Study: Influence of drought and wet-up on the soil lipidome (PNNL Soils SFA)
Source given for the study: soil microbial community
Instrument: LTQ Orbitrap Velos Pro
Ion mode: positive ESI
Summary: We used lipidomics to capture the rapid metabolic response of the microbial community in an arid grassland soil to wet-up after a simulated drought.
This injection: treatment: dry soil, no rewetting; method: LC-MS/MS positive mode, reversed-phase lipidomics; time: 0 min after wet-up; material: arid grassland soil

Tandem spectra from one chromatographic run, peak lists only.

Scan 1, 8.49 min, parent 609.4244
591.4305 -> I=26
590.5223 -> I=4
573.4448 -> I=3
551.3538 -> I=100
541.3314 -> I=5
533.4122 -> I=4
496.3214 -> I=3
483.3408 -> I=3
465.2850 -> I=8

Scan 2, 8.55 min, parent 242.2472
227.0095 -> I=13
225.1464 -> I=41
224.1208 -> I=100
214.2030 -> I=47
200.1810 -> I=51
182.0329 -> I=11
179.1303 -> I=24
174.9846 -> I=29
133.1528 -> I=22
116.0925 -> I=26
109.0813 -> I=6

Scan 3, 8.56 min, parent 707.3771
689.5121 -> I=80
688.7155 -> I=23
671.5269 -> I=8
651.3022 -> I=24
639.3578 -> I=100
638.6552 -> I=11
637.4570 -> I=9
623.2823 -> I=12
619.3716 -> I=19
605.3651 -> I=27
594.4711 -> I=32
583.2835 -> I=16
581.2797 -> I=15
576.4623 -> I=9
571.2574 -> I=40
567.2250 -> I=17
555.3215 -> I=10
463.4535 -> I=18

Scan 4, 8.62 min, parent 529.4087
511.3722 -> I=100
493.3754 -> I=2
473.3265 -> I=5
472.3362 -> I=3
455.3799 -> I=48
437.3757 -> I=86
399.3166 -> I=4
381.3358 -> I=25
363.2946 -> I=3

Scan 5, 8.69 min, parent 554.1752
537.4558 -> I=21
536.4799 -> I=100
535.4854 -> I=67
518.4734 -> I=12
517.5098 -> I=7
510.5085 -> I=6
496.3477 -> I=6
486.3799 -> I=53
485.3792 -> I=46
484.3763 -> I=16
468.3190 -> I=8
467.3463 -> I=10
430.3110 -> I=11
429.3019 -> I=12
418.3124 -> I=5
417.3000 -> I=9
371.2067 -> I=10
361.1900 -> I=6

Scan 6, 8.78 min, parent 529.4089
512.0393 -> I=3
511.3852 -> I=100
493.3790 -> I=2
473.3791 -> I=2
469.2746 -> I=2
455.3773 -> I=45
437.3734 -> I=86
399.2970 -> I=5
381.3286 -> I=22
363.3331 -> I=3

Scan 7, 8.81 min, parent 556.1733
539.3840 -> I=14
538.4472 -> I=100
537.4283 -> I=43
520.5455 -> I=17
512.4431 -> I=7
511.4099 -> I=6
500.3783 -> I=11
499.4831 -> I=8
498.4474 -> I=10
496.4001 -> I=17
495.4061 -> I=8
488.4056 -> I=34
487.3904 -> I=26
486.4979 -> I=11
432.3202 -> I=10
431.3954 -> I=11
372.9317 -> I=32
371.1127 -> I=6

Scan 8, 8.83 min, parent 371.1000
355.0691 -> I=99
339.0391 -> I=4
315.1584 -> I=2
299.0605 -> I=4
285.0089 -> I=80
281.0507 -> I=11
268.9771 -> I=3
266.9985 -> I=100
247.0954 -> I=2
149.0446 -> I=5

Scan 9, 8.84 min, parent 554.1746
430.2611 -> I=5
362.2034 -> I=100
361.1999 -> I=66
360.2260 -> I=9
344.1924 -> I=21
343.1892 -> I=14
342.2116 -> I=7
341.2132 -> I=6
332.1930 -> I=7
326.1850 -> I=4
304.1638 -> I=6
293.1440 -> I=4
286.1511 -> I=14
285.1480 -> I=13
278.1474 -> I=5
277.1448 -> I=4
222.0860 -> I=4
221.0809 -> I=9

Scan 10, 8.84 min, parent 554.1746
537.3670 -> I=3
536.4163 -> I=28
535.4236 -> I=5
518.9635 -> I=6
498.5682 -> I=3
486.3228 -> I=100
485.2980 -> I=57
430.3159 -> I=28
429.3041 -> I=21
418.3576 -> I=13
417.0528 -> I=17
371.0697 -> I=23
362.2122 -> I=11
361.1747 -> I=11
360.2947 -> I=5
359.2970 -> I=4
342.2423 -> I=3
341.2449 -> I=4

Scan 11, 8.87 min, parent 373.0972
357.0671 -> I=100
355.1895 -> I=8
341.0331 -> I=3
301.0578 -> I=3
297.2035 -> I=3
289.1422 -> I=5
287.0060 -> I=70
286.0101 -> I=7
285.0087 -> I=16
284.2657 -> I=3
283.0464 -> I=11
268.9956 -> I=85
267.9989 -> I=14
266.9972 -> I=20
235.0952 -> I=8
149.0449 -> I=4
121.1000 -> I=3
98.9691 -> I=3

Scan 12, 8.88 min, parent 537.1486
519.3575 -> I=7
518.3596 -> I=6
514.3227 -> I=4
496.3218 -> I=3
430.3891 -> I=4
345.1687 -> I=36
327.1571 -> I=9
304.2268 -> I=5
289.1417 -> I=4
234.1698 -> I=15
185.0762 -> I=10
184.0729 -> I=100
135.1166 -> I=4
121.1009 -> I=3
109.1006 -> I=5
105.1100 -> I=5
104.1065 -> I=35
95.0850 -> I=5
